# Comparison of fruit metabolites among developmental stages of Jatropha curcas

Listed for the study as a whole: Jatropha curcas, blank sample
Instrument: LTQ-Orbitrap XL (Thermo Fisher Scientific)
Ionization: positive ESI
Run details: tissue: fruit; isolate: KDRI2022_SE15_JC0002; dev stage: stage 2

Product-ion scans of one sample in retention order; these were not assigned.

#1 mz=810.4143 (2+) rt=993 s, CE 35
MAIN PEAKS, 10-100%: m/z 680.067 736.623 737.446 788.086 802.064 1164.461 1165.459
OTHER PEAKS, 0-10%: m/z 665.919 666.549 680.931 722.334 723.100 738.089 1065.460

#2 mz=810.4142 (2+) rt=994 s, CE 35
MAIN PEAKS, 10-100%: m/z 666.122 680.060 681.044 722.648 736.598 737.610 788.079 801.714 1164.418 1165.478
OTHER PEAKS, 0-10%: m/z 793.175 1065.479 1221.516 1222.520

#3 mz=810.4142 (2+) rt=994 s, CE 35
MAIN PEAKS, 10-100%: m/z 666.154 679.784 680.542 736.597 737.430 788.152 801.849 1164.461
OTHER PEAKS, 0-10%: m/z 723.100 738.066 802.620 1065.428 1165.520 1221.503

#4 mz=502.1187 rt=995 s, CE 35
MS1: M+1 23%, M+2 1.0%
MAIN PEAKS, 10-100%: m/z 152.959 322.877 339.850 484.319
OTHER PEAKS, 0-10%: m/z 314.957 466.897 483.458 492.473

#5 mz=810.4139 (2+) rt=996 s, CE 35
MAIN PEAKS, 10-100%: m/z 679.840 680.591 722.671 736.614 737.589 788.085 801.754 1164.469 1165.479
OTHER PEAKS, 0-10%: m/z 665.822 666.600 793.523 1065.380 1221.480

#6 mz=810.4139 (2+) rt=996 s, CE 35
MAIN PEAKS, 10-100%: m/z 666.068 679.842 680.591 722.673 736.430 737.047 738.043 787.908 788.560 801.810 1065.389 1164.448 1165.544 1221.469

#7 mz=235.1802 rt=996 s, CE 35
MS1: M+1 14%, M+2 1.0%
MAIN PEAKS, 10-100%: m/z 86.059
OTHER PEAKS, 0-10%: m/z 87.111 166.142

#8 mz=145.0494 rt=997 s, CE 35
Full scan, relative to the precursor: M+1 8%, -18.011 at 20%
MAIN PEAKS, 10-100%: m/z 74.998 99.023 126.985
OTHER PEAKS, 0-10%: m/z 84.949 104.045 117.030

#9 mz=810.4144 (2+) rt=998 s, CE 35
MAIN PEAKS, 10-100%: m/z 665.837 680.093 681.088 722.605 736.344 736.945 737.613 787.868 788.613 801.747 1065.414 1164.482 1165.485 1221.493

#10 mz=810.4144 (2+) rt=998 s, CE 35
MAIN PEAKS, 10-100%: m/z 680.090 681.034 736.566 737.574 788.125 802.147 1164.486 1165.551
OTHER PEAKS, 0-10%: m/z 665.868 666.537 722.630 801.521 1065.460 1221.566

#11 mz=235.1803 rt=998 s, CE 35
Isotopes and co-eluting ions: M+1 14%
MAIN PEAKS, 10-100%: m/z 86.050
OTHER PEAKS, 0-10%: m/z 87.090 166.161

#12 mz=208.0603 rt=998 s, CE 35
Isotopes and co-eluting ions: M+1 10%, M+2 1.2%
MAIN PEAKS, 10-100%: m/z 162.100 189.962
OTHER PEAKS, 0-10%: m/z 166.967

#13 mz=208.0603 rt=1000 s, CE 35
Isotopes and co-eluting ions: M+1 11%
MAIN PEAKS, 10-100%: m/z 162.066 189.967 190.994
OTHER PEAKS, 0-10%: m/z 151.152 163.103 167.095

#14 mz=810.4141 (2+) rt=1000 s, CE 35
MAIN PEAKS, 10-100%: m/z 666.078 679.890 680.518 736.600 737.515 802.097 1164.456 1165.490
OTHER PEAKS, 0-10%: m/z 722.372 723.124 787.846 788.607 1065.495 1221.537

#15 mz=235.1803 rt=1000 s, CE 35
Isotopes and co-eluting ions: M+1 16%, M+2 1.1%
MAIN PEAKS, 10-100%: m/z 86.070 87.054 166.102
OTHER PEAKS, 0-10%: m/z 151.077 218.212

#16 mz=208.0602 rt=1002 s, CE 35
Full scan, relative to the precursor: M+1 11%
MAIN PEAKS, 10-100%: m/z 162.113 189.996 190.999
OTHER PEAKS, 0-10%: m/z 133.024 151.140 163.091 166.914

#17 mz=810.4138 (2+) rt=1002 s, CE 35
MAIN PEAKS, 10-100%: m/z 666.066 680.082 681.126 722.664 736.619 737.580 788.133 802.034 1164.482 1165.498
OTHER PEAKS, 0-10%: m/z 793.222 1065.484 1066.501 1221.520

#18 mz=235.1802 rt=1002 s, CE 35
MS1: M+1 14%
MAIN PEAKS, 10-100%: m/z 86.059 87.071 166.032
OTHER PEAKS, 0-10%: m/z 151.109 218.117

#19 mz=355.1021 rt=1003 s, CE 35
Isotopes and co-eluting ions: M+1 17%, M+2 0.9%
MAIN PEAKS, 10-100%: m/z 163.097
OTHER PEAKS, 0-10%: m/z 145.111

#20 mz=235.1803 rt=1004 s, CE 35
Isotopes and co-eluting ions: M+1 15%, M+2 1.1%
MAIN PEAKS, 10-100%: m/z 86.077
OTHER PEAKS, 0-10%: m/z 87.070 166.107

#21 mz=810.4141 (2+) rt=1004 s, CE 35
MAIN PEAKS, 10-100%: m/z 666.599 679.960 680.657 722.800 736.350 737.096 788.268 801.955 802.570 1164.551 1165.496
OTHER PEAKS, 0-10%: m/z 728.062 1066.393 1222.462

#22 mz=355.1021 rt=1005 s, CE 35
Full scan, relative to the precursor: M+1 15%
MAIN PEAKS, 10-100%: m/z 163.067
OTHER PEAKS, 0-10%: m/z 145.030

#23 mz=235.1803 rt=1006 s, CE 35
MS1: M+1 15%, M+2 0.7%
MAIN PEAKS, 10-100%: m/z 86.076
OTHER PEAKS, 0-10%: m/z 87.070 166.054

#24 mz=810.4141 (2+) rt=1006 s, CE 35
MAIN PEAKS, 10-100%: m/z 666.175 679.844 680.508 723.039 736.719 737.462 788.182 802.122 1164.511 1165.495
OTHER PEAKS, 0-10%: m/z 1065.482 1066.449 1221.499 1222.540

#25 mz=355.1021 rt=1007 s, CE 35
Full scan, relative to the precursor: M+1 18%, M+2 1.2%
MAIN PEAKS, 10-100%: m/z 162.998
OTHER PEAKS, 0-10%: m/z 145.037

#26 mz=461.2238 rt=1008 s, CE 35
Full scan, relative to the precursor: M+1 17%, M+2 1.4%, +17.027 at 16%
MAIN PEAKS, 10-100%: m/z 296.050 314.004 443.164
OTHER PEAKS, 0-10%: m/z 247.138 285.967 348.125

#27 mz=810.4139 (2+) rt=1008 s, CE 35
MAIN PEAKS, 10-100%: m/z 666.512 680.339 722.734 736.383 737.050 788.493 802.154 1164.541 1165.508
OTHER PEAKS, 0-10%: m/z 793.729 1065.468 1066.398 1221.609 1222.584

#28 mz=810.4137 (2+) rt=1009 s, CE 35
MAIN PEAKS, 10-100%: m/z 665.837 666.504 680.078 681.010 722.602 736.409 737.043 787.911 788.521 801.863 1065.420 1164.458 1165.569 1221.557

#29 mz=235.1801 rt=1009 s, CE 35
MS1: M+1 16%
MAIN PEAKS, 10-100%: m/z 86.045
OTHER PEAKS, 0-10%: m/z 87.080 166.035

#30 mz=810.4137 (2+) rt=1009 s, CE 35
MAIN PEAKS, 10-100%: m/z 666.056 679.837 680.564 722.721 736.570 737.553 788.246 801.801 1164.480 1165.526
OTHER PEAKS, 0-10%: m/z 793.151 802.574 1065.429 1221.454

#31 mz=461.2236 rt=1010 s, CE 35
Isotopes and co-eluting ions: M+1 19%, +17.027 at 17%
MAIN PEAKS, 10-100%: m/z 296.101 313.977 443.119
OTHER PEAKS, 0-10%: m/z 247.165 286.125 348.215 440.426

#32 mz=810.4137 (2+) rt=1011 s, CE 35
MAIN PEAKS, 10-100%: m/z 666.086 679.824 680.504 736.133 736.767 788.169 801.944 1164.480 1165.522
OTHER PEAKS, 0-10%: m/z 722.352 723.074 737.968 1065.412 1221.498

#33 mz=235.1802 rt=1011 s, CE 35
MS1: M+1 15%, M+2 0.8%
MAIN PEAKS, 10-100%: m/z 86.041
OTHER PEAKS, 0-10%: m/z 87.085 166.066

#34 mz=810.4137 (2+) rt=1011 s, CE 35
MAIN PEAKS, 10-100%: m/z 666.142 680.045 680.974 722.599 736.326 737.067 787.792 788.527 801.833 1065.476 1164.526 1165.529 1221.485
OTHER PEAKS, 0-10%: m/z 1222.518

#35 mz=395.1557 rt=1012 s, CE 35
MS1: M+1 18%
MAIN PEAKS, 10-100%: m/z 230.018 377.136 378.075
OTHER PEAKS, 0-10%: m/z 166.131 184.062 202.136 212.051 213.105 281.081 360.095

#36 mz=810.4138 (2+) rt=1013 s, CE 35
MAIN PEAKS, 10-100%: m/z 666.081 680.087 722.673 736.587 737.574 788.069 801.851 1164.528 1165.490
OTHER PEAKS, 0-10%: m/z 681.005 789.034 793.633 1065.412 1221.482

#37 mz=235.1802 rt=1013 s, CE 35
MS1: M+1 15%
MAIN PEAKS, 10-100%: m/z 86.035
OTHER PEAKS, 0-10%: m/z 87.124 166.032

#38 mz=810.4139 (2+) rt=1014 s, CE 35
MAIN PEAKS, 10-100%: m/z 666.101 680.068 680.950 736.582 737.538 788.071 802.130 1164.442 1165.489
OTHER PEAKS, 0-10%: m/z 722.352 723.084 1065.403 1221.506 1222.531

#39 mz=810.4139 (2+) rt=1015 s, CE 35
MAIN PEAKS, 10-100%: m/z 666.070 679.793 680.616 722.597 736.350 737.139 788.109 801.806 1065.461 1164.430 1165.558 1221.521
OTHER PEAKS, 0-10%: m/z 802.605 1222.510

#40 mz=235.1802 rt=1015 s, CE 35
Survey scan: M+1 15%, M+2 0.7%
MAIN PEAKS, 10-100%: m/z 86.073
OTHER PEAKS, 0-10%: m/z 87.063 166.076

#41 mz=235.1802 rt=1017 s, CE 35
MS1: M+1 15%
MAIN PEAKS, 10-100%: m/z 86.033
OTHER PEAKS, 0-10%: m/z 166.090 218.098

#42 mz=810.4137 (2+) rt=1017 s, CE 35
MAIN PEAKS, 10-100%: m/z 666.058 680.056 681.031 722.611 736.401 737.132 787.788 788.624 801.854 802.608 1065.396 1164.434 1165.462 1221.566

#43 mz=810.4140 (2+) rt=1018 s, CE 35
MAIN PEAKS, 10-100%: m/z 666.038 679.816 680.606 722.413 723.089 736.419 737.051 787.880 788.592 801.852 1065.544 1164.502 1165.545 1221.556

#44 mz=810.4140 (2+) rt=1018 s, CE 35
MAIN PEAKS, 10-100%: m/z 680.066 722.648 736.638 737.568 788.072 802.028 1164.482 1165.506
OTHER PEAKS, 0-10%: m/z 665.779 666.517 680.940 1065.427 1066.401 1221.472

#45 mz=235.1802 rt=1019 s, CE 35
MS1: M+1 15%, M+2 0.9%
MAIN PEAKS, 10-100%: m/z 86.010 166.076
OTHER PEAKS, 0-10%: m/z 87.104 218.135 219.173

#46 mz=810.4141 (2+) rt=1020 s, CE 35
MAIN PEAKS, 10-100%: m/z 679.921 680.685 722.674 736.640 737.631 801.810 1164.441 1165.515
OTHER PEAKS, 0-10%: m/z 665.886 666.591 787.811 788.471 802.533 1065.454

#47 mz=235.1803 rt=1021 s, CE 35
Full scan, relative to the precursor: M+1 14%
MAIN PEAKS, 10-100%: m/z 86.036 166.035 218.035
OTHER PEAKS, 0-10%: m/z 87.018 219.055

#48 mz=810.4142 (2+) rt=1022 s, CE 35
MAIN PEAKS, 10-100%: m/z 666.080 680.034 680.987 722.722 736.332 737.125 787.829 788.642 801.757 1065.465 1164.547 1165.509 1221.558
OTHER PEAKS, 0-10%: m/z 1222.547

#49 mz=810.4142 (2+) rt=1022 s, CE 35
MAIN PEAKS, 10-100%: m/z 680.078 736.617 737.657 788.129 801.794 1164.495
OTHER PEAKS, 0-10%: m/z 665.845 681.160 722.361 723.009 802.503 1065.464 1165.525 1221.442

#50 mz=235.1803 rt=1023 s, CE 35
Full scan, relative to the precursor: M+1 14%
MAIN PEAKS, 10-100%: m/z 86.041 166.069
OTHER PEAKS, 0-10%: m/z 87.112 218.150 219.146

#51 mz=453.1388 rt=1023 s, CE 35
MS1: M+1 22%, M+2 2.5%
MAIN PEAKS, 10-100%: m/z 267.064 285.037 301.034 307.030 313.080 331.038 373.069 399.029 417.123 435.186
OTHER PEAKS, 0-10%: m/z 139.138 163.050 249.114 348.978

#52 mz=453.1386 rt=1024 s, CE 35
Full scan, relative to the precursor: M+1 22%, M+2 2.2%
MAIN PEAKS, 10-100%: m/z 267.142 285.072 301.109 307.066 313.111 330.998 373.037 399.132 416.991 434.968
OTHER PEAKS, 0-10%: m/z 249.051 289.080 348.985 355.107

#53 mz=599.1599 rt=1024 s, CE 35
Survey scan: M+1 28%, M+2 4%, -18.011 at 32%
MAIN PEAKS, 10-100%: m/z 563.065 581.030
OTHER PEAKS, 0-10%: m/z 461.138 479.004 545.207

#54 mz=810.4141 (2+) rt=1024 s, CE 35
MAIN PEAKS, 10-100%: m/z 666.107 680.061 681.012 722.709 736.373 737.105 788.116 802.085 1065.465 1164.462 1165.490 1221.488 1222.570
OTHER PEAKS, 0-10%: m/z 801.471

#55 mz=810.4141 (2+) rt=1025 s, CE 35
MAIN PEAKS, 10-100%: m/z 680.137 736.675 737.509 788.131 802.133 1164.518 1165.543
OTHER PEAKS, 0-10%: m/z 666.602 681.091 723.158 801.481 1065.410 1221.427 1222.520

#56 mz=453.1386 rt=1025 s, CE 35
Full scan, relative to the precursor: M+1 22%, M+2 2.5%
MAIN PEAKS, 10-100%: m/z 267.109 285.091 301.173 307.101 313.052 331.085 373.028 399.069 417.012 435.004
OTHER PEAKS, 0-10%: m/z 139.004 249.158 289.143 349.090

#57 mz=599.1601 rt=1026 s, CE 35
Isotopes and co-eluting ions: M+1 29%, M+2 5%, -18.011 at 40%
MAIN PEAKS, 10-100%: m/z 563.085 581.042
OTHER PEAKS, 0-10%: m/z 461.146 479.084 490.989 545.096

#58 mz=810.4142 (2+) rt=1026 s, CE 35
MAIN PEAKS, 10-100%: m/z 666.139 679.805 680.459 736.663 801.932 1164.419 1165.496
OTHER PEAKS, 0-10%: m/z 722.411 723.035 787.814 788.469 793.195 1065.462 1221.576

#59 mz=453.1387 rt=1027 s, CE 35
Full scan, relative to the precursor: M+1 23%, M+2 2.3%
MAIN PEAKS, 10-100%: m/z 267.126 285.063 301.070 307.068 331.011 373.062 399.068 417.019 435.090
OTHER PEAKS, 0-10%: m/z 249.194 289.114 313.093 348.917 434.449

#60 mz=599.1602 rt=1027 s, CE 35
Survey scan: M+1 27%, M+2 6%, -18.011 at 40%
MAIN PEAKS, 10-100%: m/z 563.091 581.072
OTHER PEAKS, 0-10%: m/z 461.208 478.958 545.082

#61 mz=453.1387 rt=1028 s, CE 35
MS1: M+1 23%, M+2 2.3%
MAIN PEAKS, 10-100%: m/z 267.079 285.133 301.173 307.092 331.040 373.090 417.005 434.961
OTHER PEAKS, 0-10%: m/z 286.114 313.070 348.994 355.040 399.058 436.152

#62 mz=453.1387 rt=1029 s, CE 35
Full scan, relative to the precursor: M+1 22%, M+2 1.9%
MAIN PEAKS, 10-100%: m/z 267.080 285.079 301.101 307.130 313.134 331.025 373.163 399.186 417.034 435.013
OTHER PEAKS, 0-10%: m/z 139.103 249.140 289.202 349.014

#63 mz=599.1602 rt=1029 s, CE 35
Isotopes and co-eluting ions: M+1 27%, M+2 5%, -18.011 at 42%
MAIN PEAKS, 10-100%: m/z 563.117 581.058
OTHER PEAKS, 0-10%: m/z 461.068 478.955 545.200

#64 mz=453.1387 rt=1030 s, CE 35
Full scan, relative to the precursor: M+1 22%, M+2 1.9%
MAIN PEAKS, 10-100%: m/z 267.069 268.175 285.123 286.167 306.979 308.019 314.072 332.230 374.070 400.205 417.907 436.076
OTHER PEAKS, 0-10%: m/z 302.120 356.196

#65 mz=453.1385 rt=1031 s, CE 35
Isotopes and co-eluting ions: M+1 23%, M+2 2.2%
MAIN PEAKS, 10-100%: m/z 267.077 285.069 301.095 306.995 331.159 373.080 398.983 417.029 435.003
OTHER PEAKS, 0-10%: m/z 139.124 249.223 289.038 313.076 348.979

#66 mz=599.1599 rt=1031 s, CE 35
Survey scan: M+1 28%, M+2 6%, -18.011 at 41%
MAIN PEAKS, 10-100%: m/z 563.125 581.034
OTHER PEAKS, 0-10%: m/z 461.111 478.940 545.108

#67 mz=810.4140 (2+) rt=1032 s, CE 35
MAIN PEAKS, 10-100%: m/z 665.966 680.036 736.567 788.005 801.778 802.457 1065.399 1164.443 1165.500 1221.453
OTHER PEAKS, 0-10%: m/z 680.966 722.399 723.077 737.473

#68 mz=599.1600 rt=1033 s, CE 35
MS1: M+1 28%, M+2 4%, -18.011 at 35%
MAIN PEAKS, 10-100%: m/z 563.034 581.074
OTHER PEAKS, 0-10%: m/z 461.119 478.939 545.079

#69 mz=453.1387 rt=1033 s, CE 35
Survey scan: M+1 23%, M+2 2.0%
MAIN PEAKS, 10-100%: m/z 267.090 285.100 301.194 307.151 313.099 331.003 373.008 399.056 417.011 434.997
OTHER PEAKS, 0-10%: m/z 249.164 289.121 349.125 355.032

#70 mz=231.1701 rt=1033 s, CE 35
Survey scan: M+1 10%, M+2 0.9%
MAIN PEAKS, 10-100%: m/z 72.054 132.058 185.121 213.047
OTHER PEAKS, 0-10%: m/z 120.048 186.199

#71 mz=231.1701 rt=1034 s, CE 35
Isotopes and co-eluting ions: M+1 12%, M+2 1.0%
MAIN PEAKS, 10-100%: m/z 72.057 132.065 185.131 213.020
OTHER PEAKS, 0-10%: m/z 73.090 86.087 120.131 174.106 186.156 189.078 191.073 194.151 212.065 214.159

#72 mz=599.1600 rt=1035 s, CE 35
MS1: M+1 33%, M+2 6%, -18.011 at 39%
MAIN PEAKS, 10-100%: m/z 563.089 581.081
OTHER PEAKS, 0-10%: m/z 450.311 461.091 479.121 545.061

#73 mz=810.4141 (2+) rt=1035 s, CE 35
MAIN PEAKS, 10-100%: m/z 666.029 679.879 680.487 722.728 736.344 737.019 787.872 788.626 801.858 802.561 1065.495 1164.487 1165.499 1221.519

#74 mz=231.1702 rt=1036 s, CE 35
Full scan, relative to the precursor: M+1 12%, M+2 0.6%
MAIN PEAKS, 10-100%: m/z 72.063 132.118 185.101 212.236 213.107
OTHER PEAKS, 0-10%: m/z 86.095 120.152 174.197 182.189 186.151 189.011 191.059 194.098 214.201

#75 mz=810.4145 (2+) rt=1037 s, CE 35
MAIN PEAKS, 10-100%: m/z 665.875 679.812 680.550 722.601 736.382 737.042 787.857 788.704 793.341 801.723 1065.464 1164.503 1165.505 1221.527

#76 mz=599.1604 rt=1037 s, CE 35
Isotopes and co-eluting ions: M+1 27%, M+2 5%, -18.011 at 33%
MAIN PEAKS, 10-100%: m/z 563.037 581.039
OTHER PEAKS, 0-10%: m/z 411.102 428.989 447.110 461.164 478.850 490.931 527.156 545.184

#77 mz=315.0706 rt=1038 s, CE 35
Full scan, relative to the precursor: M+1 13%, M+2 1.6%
MAIN PEAKS, 10-100%: m/z 153.012 171.008 296.995
OTHER PEAKS, 0-10%: m/z 127.084 154.092 261.025 278.926

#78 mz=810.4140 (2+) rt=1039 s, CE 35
MAIN PEAKS, 10-100%: m/z 666.053 679.789 680.450 722.678 736.372 736.997 788.083 801.790 802.553 1065.462 1164.454 1165.460 1221.500
OTHER PEAKS, 0-10%: m/z 994.373

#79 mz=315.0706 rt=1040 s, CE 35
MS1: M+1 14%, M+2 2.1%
MAIN PEAKS, 10-100%: m/z 153.012 171.016 297.080
OTHER PEAKS, 0-10%: m/z 127.073 154.063 261.123 279.051

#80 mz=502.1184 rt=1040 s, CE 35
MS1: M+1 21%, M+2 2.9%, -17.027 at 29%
MAIN PEAKS, 10-100%: m/z 171.102 296.960 314.972
OTHER PEAKS, 0-10%: m/z 153.020 278.846 295.799 448.765 466.900 483.100 483.883

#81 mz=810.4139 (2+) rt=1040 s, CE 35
MAIN PEAKS, 10-100%: m/z 680.072 722.634 736.593 737.588 788.057 801.813 1164.368 1165.495
OTHER PEAKS, 0-10%: m/z 665.869 666.634 681.009 793.170 1065.453 1221.416

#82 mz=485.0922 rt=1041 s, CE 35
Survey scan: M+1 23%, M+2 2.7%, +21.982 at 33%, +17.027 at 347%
MAIN PEAKS, 10-100%: m/z 152.996 170.979 296.987 315.028 466.925
OTHER PEAKS, 0-10%: m/z 187.035 195.062 261.051 278.696 295.981 449.174

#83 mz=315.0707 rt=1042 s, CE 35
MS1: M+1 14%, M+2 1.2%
MAIN PEAKS, 10-100%: m/z 153.029 170.984 297.036
OTHER PEAKS, 0-10%: m/z 127.084 154.048 260.984 279.064

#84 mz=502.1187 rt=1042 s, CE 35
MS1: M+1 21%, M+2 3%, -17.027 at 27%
MAIN PEAKS, 10-100%: m/z 171.045 296.968 314.920 484.565
OTHER PEAKS, 0-10%: m/z 153.029 278.841 296.335 448.932 466.910 483.571

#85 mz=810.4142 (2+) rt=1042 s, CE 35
MAIN PEAKS, 10-100%: m/z 666.037 679.793 680.541 736.585 737.546 788.275 801.889 1164.481 1165.516
OTHER PEAKS, 0-10%: m/z 722.451 723.287 793.394 1065.456 1221.559

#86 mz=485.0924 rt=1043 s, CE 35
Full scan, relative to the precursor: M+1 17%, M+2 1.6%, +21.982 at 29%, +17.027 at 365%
MAIN PEAKS, 10-100%: m/z 152.968 171.153 296.869 314.386 315.083 466.924
OTHER PEAKS, 0-10%: m/z 187.090 195.107 233.133 278.787 298.036 339.095 448.458 474.051

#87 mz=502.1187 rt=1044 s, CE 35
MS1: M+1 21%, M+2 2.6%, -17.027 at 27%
MAIN PEAKS, 10-100%: m/z 171.047 297.177 314.920 484.534
OTHER PEAKS, 0-10%: m/z 153.136 278.874 448.817 466.983 483.480

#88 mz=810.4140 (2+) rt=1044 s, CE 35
MAIN PEAKS, 10-100%: m/z 665.817 680.061 681.028 722.620 736.349 737.110 787.806 788.633 793.620 801.729 1065.445 1164.463 1165.552 1221.497

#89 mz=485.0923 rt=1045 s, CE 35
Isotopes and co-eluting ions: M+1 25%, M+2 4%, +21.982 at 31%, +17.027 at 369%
MAIN PEAKS, 10-100%: m/z 153.024 171.158 297.133 315.210 466.918
OTHER PEAKS, 0-10%: m/z 187.207 194.995 265.188 278.990 420.182 424.105 449.194 467.833 473.743

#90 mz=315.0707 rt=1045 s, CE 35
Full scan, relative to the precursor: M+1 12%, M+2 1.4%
MAIN PEAKS, 10-100%: m/z 153.039 171.027 297.028
OTHER PEAKS, 0-10%: m/z 126.992 154.005 261.041 279.080

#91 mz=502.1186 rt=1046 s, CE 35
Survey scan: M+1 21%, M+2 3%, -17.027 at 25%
MAIN PEAKS, 10-100%: m/z 171.051 296.995 314.903 483.767
OTHER PEAKS, 0-10%: m/z 153.081 278.878 296.282 449.026 466.933
